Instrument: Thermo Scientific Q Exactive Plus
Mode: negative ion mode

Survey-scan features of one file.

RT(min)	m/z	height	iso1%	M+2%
12.67	424.247	2.7e5	-	-
12.67	307.117	1.1e5	-	-
12.67	475.198	9.5e4	-	-
12.68	349.166	2.2e5	18	-
12.68	487.343	1.5e5	26	-
12.68	571.290	9.5e4	26	-
12.70	425.119	4.4e5	15	-
12.70	643.428	1.5e5	33	-
12.70	464.130	9.6e4	-	-
12.71	571.114	4.1e5	16	-
12.71	770.420	1.9e5	40	-
12.71	693.422	1.3e5	-	-
12.71	821.419	1.0e5	46	-
12.71	83.714	9.6e4	-	-
12.71	707.399	9.6e4	35	-
12.71	792.441	4.0e5	47	13
12.71	575.109	1.4e5	-	-
12.71	461.102	1.4e5	-	-
12.71	570.097	1.1e5	-	-
12.71	566.125	1.1e5	-	-
12.71	249.114	1.0e5	-	-
12.71	451.271	9.8e4	-	-
12.71	614.120	9.5e4	-	-
12.72	498.214	1.1e6	29	5
12.72	190.929	9.9e5	-	-
12.72	449.174	8.4e5	26	29
12.72	146.939	6.0e5	3	-
12.72	319.192	4.3e5	22	-
12.72	84.991	3.7e5	-	-
12.72	787.420	3.2e5	43	11
12.72	283.192	3.1e5	15	-
12.72	476.193	3.0e5	26	-
12.72	534.344	2.7e5	39	-
12.72	287.223	2.1e5	-	-
12.72	129.976	2.1e5	-	-
12.72	660.418	2.1e5	41	-
12.72	271.192	1.9e5	-	-
12.72	365.197	1.8e5	-	-
12.72	80.012	1.2e5	-	-
12.72	524.114	1.1e5	-	-
12.72	803.498	1.0e5	-	-
12.72	257.176	9.4e4	-	-
12.72	387.179	9.1e4	-	-
12.74	398.255	9.7e5	22	-
12.74	124.002	7.0e5	4	-
12.74	363.218	5.4e5	20	-
12.74	376.234	3.6e5	21	-
12.74	511.096	3.2e5	15	-
12.74	191.008	2.9e5	6	-
12.74	84.008	2.4e5	8	-
12.74	345.211	2.3e5	-	-
12.74	485.103	2.0e5	-	-
12.74	497.103	1.8e5	-	-
12.74	550.108	1.6e5	-	-
12.74	349.215	1.6e5	-	-
12.74	470.360	1.4e5	-	-
12.74	248.961	1.1e5	-	-
12.74	384.276	1.0e5	-	-
12.74	495.333	5.2e5	30	-
12.74	168.987	2.8e5	-	-
12.74	495.279	2.7e5	33	-
12.74	420.237	1.9e5	-	-
12.74	293.176	1.8e5	20	-
12.74	499.311	1.6e5	31	-
12.74	285.208	1.3e5	-	-
12.74	537.344	8.9e4	-	-
12.76	489.131	8.1e5	16	-
12.76	481.354	6.0e5	26	-
12.76	522.327	3.5e5	29	-
12.76	528.142	2.9e5	-	-
12.76	506.121	1.8e5	-	-
12.76	271.138	1.3e5	-	-
12.76	327.182	1.2e5	-	-
12.77	146.966	1.0e6	-	-
12.77	433.260	5.4e5	27	-
12.77	545.121	5.0e5	21	-
12.77	446.238	4.1e5	25	-
12.77	331.192	2.0e5	28	-
12.77	224.093	2.0e5	-	-
12.77	387.254	1.7e5	-	-
12.77	829.224	1.4e5	52	-
12.77	465.271	1.1e5	-	-
12.77	360.258	9.8e4	-	-
12.79	449.328	6.4e5	28	-
12.79	393.250	1.3e5	-	-
12.80	407.328	9.6e5	27	-
12.80	398.255	7.1e5	26	-
12.80	381.226	5.8e5	21	-
12.80	493.318	5.6e5	33	-
12.80	417.265	4.7e5	27	-
12.80	215.166	3.9e5	-	-
12.80	341.103	3.2e5	-	-
12.80	376.235	2.4e5	-	-
12.80	410.201	2.4e5	21	-
12.80	635.127	2.2e5	-	-
12.80	763.151	1.8e5	-	-
12.80	445.296	1.7e5	25	-
12.80	413.164	1.6e5	-	-
12.81	406.264	1.8e5	19	-
12.81	247.138	1.1e5	-	-
12.82	155.874	2.3e5	-	-
12.82	467.338	1.7e5	28	-
12.82	102.949	1.2e5	-	-
12.82	157.872	1.2e5	-	-
12.82	431.328	9.9e4	34	-
12.83	571.114	5.3e5	20	-
12.84	528.142	6.6e5	20	-
12.84	315.254	3.7e5	17	-
12.84	506.121	3.7e5	20	-
12.84	540.264	2.1e5	29	-
12.84	266.104	2.0e5	15	-
12.84	557.118	1.5e5	-	-
12.84	525.114	1.2e5	-	-
12.84	401.266	3.5e5	-	-
12.84	389.270	3.4e5	27	-
12.84	345.211	3.1e5	20	-
12.84	525.326	1.1e5	-	-
12.84	614.120	9.5e4	-	-
12.86	482.253	6.0e5	22	-
12.86	497.295	2.5e5	35	-
12.86	575.109	2.3e5	21	-
12.86	549.116	2.2e5	-	-
12.86	457.258	1.7e5	25	-
12.86	239.166	1.6e5	-	-
12.86	120.012	1.4e5	-	-
12.86	460.253	1.3e5	-	-
12.86	463.307	1.2e5	33	-
12.86	588.127	1.1e5	-	-
12.86	408.252	1.1e5	-	-
12.87	361.239	2.1e5	24	-
12.87	699.139	8.9e4	-	-
12.88	438.263	8.1e5	23	4
12.88	553.144	7.4e5	19	-
12.88	592.154	3.0e5	23	-
12.88	577.365	2.4e5	42	-
12.88	875.256	2.0e5	45	-
12.88	570.134	1.9e5	-	-
12.88	513.290	9.1e4	-	-
12.89	463.112	2.2e5	21	-
12.90	495.333	1.0e6	31	-
12.90	496.274	2.0e5	27	-
12.90	387.254	1.5e5	23	-
12.90	517.316	1.5e5	33	-
12.90	534.344	1.0e5	36	-
12.90	481.317	9.6e4	-	-
12.91	467.338	1.8e5	-	-
12.91	507.102	1.2e5	18	-
12.91	180.974	1.0e5	-	-
12.92	263.166	6.3e5	14	-
12.92	514.318	1.6e5	30	-
12.92	243.197	1.1e5	-	-
12.92	398.266	1.0e5	-	-
12.92	447.274	8.9e4	28	-
12.93	495.297	3.6e5	27	-
12.93	449.291	3.1e5	31	-
12.93	505.115	3.0e5	-	-
12.93	563.120	2.8e5	36	-
12.93	185.950	2.1e5	-	-
12.93	326.904	1.3e5	-	-
12.94	635.126	2.9e5	23	-
12.94	258.916	1.8e5	-	-
12.94	151.997	1.2e5	-	-
12.94	253.937	9.5e4	-	-
12.94	152.978	9.2e4	-	-
12.95	592.154	6.0e5	23	-
12.95	316.258	2.5e5	-	-
12.95	345.211	2.4e5	-	-
12.95	192.929	1.4e5	-	-
12.97	333.208	5.3e5	-	-
12.97	460.253	1.6e5	-	-
12.97	639.121	1.5e5	-	-
12.98	482.253	8.2e5	23	-
12.98	653.153	3.5e5	-	-
12.98	425.291	2.6e5	-	-
12.98	309.208	2.6e5	-	-
12.98	701.470	1.2e5	-	-
12.99	427.262	1.0e6	36	45
12.99	455.242	6.4e5	16	-
12.99	97.439	6.2e5	-	-
12.99	883.554	4.0e5	46	-
12.99	673.145	3.6e5	37	-
12.99	409.296	3.2e5	-	-
12.99	451.307	2.9e5	36	-
12.99	528.142	2.9e5	-	-
12.99	187.942	2.5e5	-	-
12.99	285.207	2.2e5	-	-
12.99	325.185	2.2e5	-	-
12.99	453.323	1.8e5	-	-
12.99	506.120	1.6e5	-	-
12.99	436.984	1.5e5	-	-
12.99	539.341	1.3e5	-	-
12.99	445.296	1.2e5	-	-
12.99	845.547	1.2e5	-	-
12.99	555.336	1.1e5	-	-
12.99	118.927	1.1e5	-	-
12.99	691.540	9.7e4	-	-
12.99	469.317	9.6e4	-	-
12.99	819.579	9.2e4	-	-
12.99	109.575	9.0e4	-	-
13.00	491.211	7.2e5	37	-
13.00	554.280	6.1e5	-	-
13.00	195.896	5.0e5	-	-
13.00	839.651	5.0e5	-	-
13.00	578.218	5.0e5	42	-
13.00	100.934	4.8e5	-	-
13.00	109.324	4.2e5	-	-
13.00	699.137	3.8e5	23	-
13.00	89.509	3.4e5	-	-
13.00	437.591	2.5e5	41	-
13.00	196.147	2.5e5	-	-
13.00	497.348	2.3e5	-	-
13.00	449.268	2.1e5	25	-
13.00	455.211	1.9e5	-	-
13.00	799.595	1.8e5	-	-
13.00	436.998	1.6e5	-	-
13.00	96.960	1.6e5	-	-
13.00	645.325	1.5e5	-	-
13.00	505.354	1.4e5	-	-
13.00	535.310	1.4e5	-	-
13.00	232.932	1.4e5	-	-
13.00	494.320	1.4e5	-	-
13.00	796.558	1.2e5	74	-
13.00	511.272	1.2e5	-	-
13.00	525.381	1.1e5	-	-
13.00	841.664	1.1e5	-	-
13.00	924.562	1.0e5	76	-
13.00	597.305	1.0e5	-	-
13.00	549.379	9.2e4	-	-
13.00	248.922	9.0e4	-	-
13.00	551.396	8.8e4	-	-
13.02	570.134	3.8e5	-	-
13.02	313.239	3.1e5	-	-
13.02	609.132	3.0e5	-	-
13.02	523.365	2.9e5	37	-
13.02	493.318	2.2e5	-	-
13.02	507.310	2.1e5	-	-
13.02	447.312	1.7e5	-	-
13.02	114.934	1.7e5	-	-
13.02	521.349	1.4e5	-	-
13.02	557.274	1.2e5	-	-
13.02	469.258	1.1e5	-	-
13.02	436.317	9.8e4	-	-
13.02	426.295	9.5e4	-	-
13.02	540.363	9.1e4	-	-
13.03	84.009	9.7e5	-	-
13.03	634.146	4.6e5	-	-
13.03	504.370	4.2e5	34	-
13.03	571.114	2.3e5	-	-
13.03	810.574	2.1e5	82	-
13.03	607.127	1.9e5	-	-
13.03	169.026	1.8e5	-	-
13.03	718.460	1.2e5	-	-
13.03	97.441	9.5e4	-	-
13.04	527.305	3.3e5	33	-
13.04	469.108	3.2e5	-	-
13.04	477.322	1.9e5	37	-
13.04	520.365	1.7e5	-	-
13.04	339.254	1.5e5	-	-
13.04	575.109	1.2e5	-	-
13.04	659.421	1.1e5	-	-
13.04	486.330	9.6e4	-	-
13.05	537.216	5.9e5	36	33
13.05	229.181	1.3e5	-	-
13.05	551.128	1.1e5	-	-
13.05	703.133	1.0e5	-	-
13.05	576.227	9.7e4	26	-
13.05	873.598	9.6e4	48	-
13.06	538.354	8.0e5	46	-
13.06	737.158	2.7e5	30	-
13.06	605.203	1.5e5	-	-
13.06	269.213	1.2e5	-	-
13.07	293.213	4.0e5	24	-
13.07	527.261	3.2e5	31	-
13.07	101.981	3.0e5	-	-
13.07	763.174	2.2e5	-	-
13.07	566.271	1.1e5	30	-
13.07	337.239	9.8e4	-	-
13.08	400.271	4.5e5	-	-
13.08	383.242	2.5e5	-	-
13.08	570.134	2.4e5	23	-
13.08	635.126	2.3e5	28	-
13.08	787.420	2.1e5	41	-
13.08	707.547	1.7e5	55	-
13.08	431.317	1.2e5	39	-
13.09	555.300	6.7e5	27	-
13.09	592.154	6.1e5	23	-
13.09	146.966	5.3e5	-	-
13.09	720.179	4.1e5	18	-
13.09	132.868	4.0e5	-	-
13.09	229.145	3.0e5	-	-
13.09	313.079	2.7e5	-	-
13.09	134.865	2.0e5	-	-
13.09	479.212	1.9e5	20	-
13.09	496.268	1.7e5	-	-
13.09	535.201	1.4e5	-	-
13.09	933.242	1.4e5	-	-
13.09	305.213	1.2e5	-	-
13.09	363.254	1.0e5	-	-
13.09	136.863	1.0e5	-	-
13.09	564.331	9.2e4	-	-
13.11	779.570	9.5e5	-	-
13.11	681.168	7.7e5	27	-
13.11	457.258	6.9e5	29	-
13.11	803.568	6.5e5	50	-
13.11	498.284	5.9e5	31	-
13.11	476.265	5.8e5	32	-
13.11	452.265	5.4e5	28	-
13.11	84.008	3.5e5	-	-
13.11	491.210	3.1e5	40	-
13.11	449.244	2.2e5	-	-
13.11	513.290	1.7e5	31	-
13.11	698.158	1.7e5	-	-
13.11	425.247	1.6e5	-	-
13.11	273.153	1.5e5	-	-
13.11	519.130	1.5e5	-	-
13.11	449.291	1.4e5	-	-
13.12	550.111	5.5e5	-	-
13.12	444.333	3.7e5	26	-
13.12	801.194	1.5e5	-	-
13.12	827.187	1.3e5	-	-
13.12	255.233	1.3e5	-	-
13.12	639.121	8.9e4	-	-
13.13	699.138	1.7e5	29	-
13.13	155.874	1.6e5	-	-
13.15	535.311	9.3e5	31	-
13.15	479.338	3.4e5	30	-
13.15	977.254	1.1e5	-	-
13.16	656.167	5.7e5	23	-
13.16	575.120	4.1e5	37	-
13.16	634.146	2.7e5	22	-
13.16	483.271	2.6e5	29	-
13.16	467.302	2.2e5	-	-
13.16	317.213	1.9e5	-	-
13.16	392.264	1.9e5	26	-
13.16	433.333	1.7e5	31	-
13.16	784.215	1.6e5	-	-
13.16	767.446	1.5e5	44	-
13.16	443.350	1.2e5	-	-
13.16	577.375	1.1e5	45	-
13.16	746.185	1.1e5	-	-
13.16	762.193	1.1e5	-	-
13.17	452.279	3.3e5	-	-
13.17	335.223	3.0e5	20	-
13.17	420.240	1.2e5	-	-
13.17	625.344	1.0e5	-	-
13.18	323.223	1.4e5	-	-
13.18	431.281	1.2e5	-	-
13.18	252.983	1.2e5	-	-
13.18	372.147	8.9e4	23	-
13.18	102.949	8.8e4	-	-
13.20	190.929	7.6e5	-	-
13.20	614.123	6.1e5	-	-
13.20	333.136	1.6e5	14	-
13.20	192.929	1.5e5	-	-
13.20	277.145	1.4e5	-	-
13.20	665.120	1.4e5	-	-
13.20	763.172	1.2e5	31	-
13.20	447.312	8.3e5	30	-
13.20	520.365	3.2e5	37	-
13.20	185.950	2.0e5	-	-
13.20	241.181	1.8e5	-	-
13.20	493.318	1.3e5	29	-
13.20	470.349	1.2e5	-	-
13.20	314.234	1.0e5	-	-
13.20	515.299	9.2e4	-	-
13.22	464.160	4.2e5	26	9
13.22	347.223	4.0e5	26	-
13.22	425.149	2.2e5	21	-
13.22	361.133	1.6e5	20	-
13.22	407.139	1.4e5	-	-
13.22	379.144	8.9e4	-	-
13.23	681.168	7.2e5	24	3
13.23	517.315	4.6e5	32	-
13.23	534.344	3.8e5	36	-
13.23	720.179	3.5e5	27	-
13.23	311.223	2.5e5	21	-
13.23	698.159	1.7e5	21	-
13.23	556.326	1.5e5	32	-
13.24	699.382	2.2e5	35	-
13.24	419.281	1.2e5	-	-
13.26	297.153	1.1e6	17	5
13.26	700.157	8.7e5	24	-
13.26	270.208	6.2e5	16	-
13.26	101.981	5.5e5	-	-
13.26	541.321	4.9e5	33	5
13.26	678.136	4.1e5	19	-
13.26	363.216	2.6e5	-	-
13.26	168.987	1.6e5	-	-
13.26	729.133	1.1e5	-	-
13.26	625.345	1.1e5	-	-
13.26	651.117	9.0e4	-	-
13.27	146.939	3.9e5	-	-
13.27	314.234	2.0e5	-	-
13.27	341.270	9.7e4	-	-
13.27	253.937	9.4e4	-	-
13.28	745.181	4.0e5	24	-
13.28	784.215	2.1e5	29	-
13.28	550.111	1.5e5	-	-
13.28	258.916	1.5e5	-	-
13.28	762.193	1.4e5	25	-
